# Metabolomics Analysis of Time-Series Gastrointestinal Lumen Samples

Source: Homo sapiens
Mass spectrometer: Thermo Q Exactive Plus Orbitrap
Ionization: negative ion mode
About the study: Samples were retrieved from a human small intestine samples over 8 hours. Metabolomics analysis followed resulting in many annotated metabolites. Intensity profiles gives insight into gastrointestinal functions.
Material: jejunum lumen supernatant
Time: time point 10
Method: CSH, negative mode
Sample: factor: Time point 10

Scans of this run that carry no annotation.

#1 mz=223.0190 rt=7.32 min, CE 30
#,m/z (Th),I(rel)
1,72.4419,3
2,99.0047,4
3,141.0154,100

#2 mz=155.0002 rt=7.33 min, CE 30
#,m/z (Th),I(rel)
1,72.9915,100
2,73.8577,22
3,81.8396,19

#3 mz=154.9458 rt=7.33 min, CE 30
#,m/z (Th),I(rel)
1,71.4439,1
2,72.9914,8
3,79.8112,1
4,154.9458,100

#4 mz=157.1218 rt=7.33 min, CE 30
#,m/z (Th),I(rel)
1,75.0072,8
2,89.0225,3
3,93.0519,8
4,96.9745,2
5,98.9375,13
6,113.9246,66
7,114.9321,3
8,139.0748,2
9,157.1218,100

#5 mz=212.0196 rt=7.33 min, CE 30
#,m/z (Th),I(rel)
1,92.0489,33
2,134.0267,6
3,136.0421,26
4,140.9999,34
5,146.0959,45
6,148.1117,100
7,156.0110,21

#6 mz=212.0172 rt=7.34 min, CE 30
#,m/z (Th),I(rel)
1,92.0489,31
2,134.0266,5
3,136.0421,21
4,141.0000,31
5,146.0959,52
6,148.1116,100
7,156.0108,24

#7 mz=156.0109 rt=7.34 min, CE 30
#,m/z (Th),I(rel)
1,78.9718,1
2,79.9798,2
3,92.0489,44
4,126.1055,1
5,156.0109,100

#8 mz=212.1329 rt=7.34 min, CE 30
#,m/z (Th),I(rel)
1,92.0490,31
2,134.0264,6
3,136.0421,20
4,140.9999,31
5,146.0959,46
6,148.1116,100
7,156.0110,22
8,212.1342,8

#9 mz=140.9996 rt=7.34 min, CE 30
#,m/z (Th),I(rel)
1,109.3999,100

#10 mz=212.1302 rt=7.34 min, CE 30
#,m/z (Th),I(rel)
1,92.0490,31
2,134.0267,5
3,136.0422,24
4,140.9999,29
5,146.0959,49
6,148.1116,100
7,156.0110,24

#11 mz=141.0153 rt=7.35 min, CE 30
#,m/z (Th),I(rel)
1,83.4105,100
2,138.2341,98

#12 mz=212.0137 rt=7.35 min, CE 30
#,m/z (Th),I(rel)
1,92.0490,31
2,134.0266,5
3,136.0421,23
4,140.9999,32
5,146.0960,50
6,148.1116,100
7,156.0108,20

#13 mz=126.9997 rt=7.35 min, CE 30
#,m/z (Th),I(rel)
1,70.8795,99
2,77.6145,95
3,80.8108,100
4,90.5594,98
5,108.7287,97

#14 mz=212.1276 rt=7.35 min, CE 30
#,m/z (Th),I(rel)
1,92.0490,33
2,134.0266,5
3,136.0423,22
4,141.0000,35
5,146.0959,47
6,148.1116,100
7,156.0109,22

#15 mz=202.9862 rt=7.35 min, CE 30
#,m/z (Th),I(rel)
1,121.0278,4
2,160.8913,5
3,160.9753,44
4,174.9909,100
5,202.9862,31

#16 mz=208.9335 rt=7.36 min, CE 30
#,m/z (Th),I(rel)
1,76.9683,17
2,126.9999,100
3,141.0154,19
4,163.2026,9
5,166.9824,14

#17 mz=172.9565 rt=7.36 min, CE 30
#,m/z (Th),I(rel)
1,76.9684,2
2,154.9458,100
3,172.9565,19

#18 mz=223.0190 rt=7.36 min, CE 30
#,m/z (Th),I(rel)
1,83.6432,3
2,101.3654,3
3,115.5834,2
4,141.0154,100
5,141.2663,3
6,152.7903,3
7,201.8469,4

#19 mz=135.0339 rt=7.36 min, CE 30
#,m/z (Th),I(rel)
1,83.4085,100
2,88.1715,96
3,117.5291,93
4,129.9331,94

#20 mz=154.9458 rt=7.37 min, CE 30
#,m/z (Th),I(rel)
1,70.0595,1
2,72.9914,7
3,73.0277,1
4,154.9458,100

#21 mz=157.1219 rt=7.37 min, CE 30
#,m/z (Th),I(rel)
1,75.0073,13
2,81.0010,2
3,89.0230,5
4,93.0525,5
5,96.9744,3
6,98.9379,15
7,113.0960,3
8,113.9247,63
9,130.1624,2
10,157.1219,100

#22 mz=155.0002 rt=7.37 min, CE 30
#,m/z (Th),I(rel)
1,72.9914,100
2,76.9043,17
3,82.7507,18
4,91.1783,22
5,137.4359,16

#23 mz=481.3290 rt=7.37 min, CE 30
#,m/z (Th),I(rel)
1,104.8892,48
2,203.0819,100
3,298.1209,66
4,364.0870,49
5,378.4065,56
6,391.2326,89

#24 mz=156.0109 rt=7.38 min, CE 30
#,m/z (Th),I(rel)
1,78.9717,2
2,79.9794,2
3,92.0490,49
4,156.0109,100

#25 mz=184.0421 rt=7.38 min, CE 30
#,m/z (Th),I(rel)
1,76.9683,3
2,94.9783,3
3,103.0736,2
4,107.0988,2
5,166.0311,9
6,184.0421,100

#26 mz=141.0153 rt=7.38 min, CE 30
#,m/z (Th),I(rel)
1,70.8354,100
2,93.1358,84
3,110.3246,73

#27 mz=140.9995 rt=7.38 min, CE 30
#,m/z (Th),I(rel)
1,77.4829,88
2,99.9262,100

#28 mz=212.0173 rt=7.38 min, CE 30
#,m/z (Th),I(rel)
1,92.0490,34
2,134.0268,6
3,136.0421,20
4,140.9999,30
5,146.0959,51
6,148.1116,100
7,156.0111,20

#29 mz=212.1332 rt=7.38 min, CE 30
#,m/z (Th),I(rel)
1,92.0490,34
2,134.0266,7
3,136.0423,27
4,140.9999,39
5,146.0959,53
6,148.1116,100
7,156.0108,24
8,212.1360,10

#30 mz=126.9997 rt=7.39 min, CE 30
#,m/z (Th),I(rel)
1,71.8737,86
2,75.3645,99
3,91.5561,91
4,114.6808,100

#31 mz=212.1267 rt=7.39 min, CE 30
#,m/z (Th),I(rel)
1,92.0490,30
2,134.0264,7
3,136.0422,26
4,140.9999,35
5,146.0959,57
6,148.1117,100
7,156.0110,23
8,212.1231,6

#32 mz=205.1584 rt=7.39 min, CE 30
#,m/z (Th),I(rel)
1,82.0878,2
2,120.1321,2
3,162.8917,2
4,194.9809,2
5,205.1584,100

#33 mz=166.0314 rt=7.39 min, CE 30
#,m/z (Th),I(rel)
1,104.2306,100
2,125.4594,75
3,126.8962,89
4,131.5434,86

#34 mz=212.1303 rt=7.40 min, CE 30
#,m/z (Th),I(rel)
1,92.0490,34
2,134.0265,6
3,136.0423,22
4,141.0000,32
5,146.0959,53
6,148.1117,100
7,156.0108,21
8,212.1333,6

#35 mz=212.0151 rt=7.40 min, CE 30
#,m/z (Th),I(rel)
1,92.0490,29
2,134.0266,6
3,136.0422,24
4,141.0000,32
5,146.0959,50
6,148.1116,100
7,156.0108,22

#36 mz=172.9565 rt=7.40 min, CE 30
#,m/z (Th),I(rel)
1,154.9458,100
2,172.9564,20

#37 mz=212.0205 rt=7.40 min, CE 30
#,m/z (Th),I(rel)
1,92.0491,34
2,134.0264,5
3,136.0422,24
4,140.9998,35
5,146.0959,49
6,148.1116,100
7,156.0112,22

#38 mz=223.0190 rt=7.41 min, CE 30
#,m/z (Th),I(rel)
1,87.0043,2
2,92.9268,3
3,99.0047,3
4,112.9346,3
5,141.0153,100
6,141.0516,4

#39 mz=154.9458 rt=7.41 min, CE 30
#,m/z (Th),I(rel)
1,72.9915,9
2,74.6999,1
3,77.7814,1
4,96.1801,1
5,113.0560,1
6,137.2185,1
7,154.9458,100

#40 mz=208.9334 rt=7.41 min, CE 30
#,m/z (Th),I(rel)
1,102.9554,7
2,126.9996,100
3,141.0154,16
4,154.9462,10
5,160.9498,9
6,166.9828,11

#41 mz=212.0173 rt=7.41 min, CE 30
#,m/z (Th),I(rel)
1,92.0490,28
2,136.0422,22
3,140.9999,37
4,146.0959,52
5,148.1116,100
6,156.0109,20

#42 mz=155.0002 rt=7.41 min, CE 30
#,m/z (Th),I(rel)
1,72.9914,100
2,146.1022,20

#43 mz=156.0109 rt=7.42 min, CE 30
#,m/z (Th),I(rel)
1,78.9717,1
2,79.9794,4
3,92.0490,46
4,156.0109,100

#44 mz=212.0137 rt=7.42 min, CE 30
#,m/z (Th),I(rel)
1,92.0489,32
2,134.0266,5
3,136.0421,23
4,141.0000,35
5,146.0959,48
6,148.1115,100
7,156.0108,20

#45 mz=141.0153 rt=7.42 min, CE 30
#,m/z (Th),I(rel)
1,71.0205,75
2,73.9029,86
3,80.9578,75
4,80.9767,74
5,82.1099,100
6,91.1295,83
7,97.0219,77
8,106.9523,95
9,132.0434,80

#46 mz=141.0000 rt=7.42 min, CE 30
#,m/z (Th),I(rel)
1,78.0245,85
2,79.9507,90
3,85.0371,82
4,91.8956,80
5,114.9545,89
6,115.0103,99
7,121.1241,76
8,125.1596,72
9,128.1138,83
10,135.0883,100
11,138.0749,74

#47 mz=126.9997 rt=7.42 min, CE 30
#,m/z (Th),I(rel)
1,72.1313,86
2,95.7138,88
3,96.9135,100
4,99.7085,75
5,100.7143,84

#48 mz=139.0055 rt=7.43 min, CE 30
#,m/z (Th),I(rel)
1,71.4134,5
2,96.9586,100
3,105.7565,6
4,111.1886,5
5,116.7478,6
6,139.0058,32

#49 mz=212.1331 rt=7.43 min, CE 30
#,m/z (Th),I(rel)
1,92.0490,33
2,136.0423,24
3,141.0000,38
4,146.0959,47
5,148.1116,100
6,156.0111,22
7,212.1367,7

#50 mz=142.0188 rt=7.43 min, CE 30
#,m/z (Th),I(rel)
1,91.8852,92
2,99.5888,94
3,114.3709,100

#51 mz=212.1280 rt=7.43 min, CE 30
#,m/z (Th),I(rel)
1,92.0489,35
2,134.0265,7
3,136.0423,30
4,140.9999,35
5,146.0959,50
6,148.1116,100
7,156.0108,24

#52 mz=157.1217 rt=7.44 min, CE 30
#,m/z (Th),I(rel)
1,75.0071,10
2,89.0230,3
3,93.0522,5
4,98.9376,15
5,112.0858,3
6,113.0957,5
7,113.9246,74
8,157.1218,100

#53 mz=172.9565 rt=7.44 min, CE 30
#,m/z (Th),I(rel)
1,154.9458,100
2,172.9564,22

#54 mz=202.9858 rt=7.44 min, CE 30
#,m/z (Th),I(rel)
1,88.8759,4
2,90.9692,3
3,160.9754,34
4,174.9910,100
5,202.9858,38

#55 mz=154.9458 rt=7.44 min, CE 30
#,m/z (Th),I(rel)
1,72.9914,5
2,83.5455,1
3,84.7521,1
4,100.4836,1
5,154.9458,100

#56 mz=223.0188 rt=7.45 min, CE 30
#,m/z (Th),I(rel)
1,99.0042,3
2,141.0154,100
3,150.9358,2

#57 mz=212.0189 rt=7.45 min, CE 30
#,m/z (Th),I(rel)
1,92.0489,31
2,134.0266,6
3,136.0422,19
4,140.9998,34
5,146.0959,49
6,148.1116,100
7,156.0110,22

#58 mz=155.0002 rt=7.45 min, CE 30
#,m/z (Th),I(rel)
1,72.3624,25
2,72.9914,100
3,92.5613,21
4,121.9269,21
5,128.6433,20

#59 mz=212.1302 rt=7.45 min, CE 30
#,m/z (Th),I(rel)
1,92.0490,32
2,134.0266,5
3,136.0422,24
4,140.9998,31
5,146.0959,46
6,148.1116,100
7,156.0110,24

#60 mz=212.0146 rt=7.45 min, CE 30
#,m/z (Th),I(rel)
1,92.0489,33
2,136.0419,25
3,140.9999,33
4,146.0959,46
5,148.1116,100
6,156.0110,23
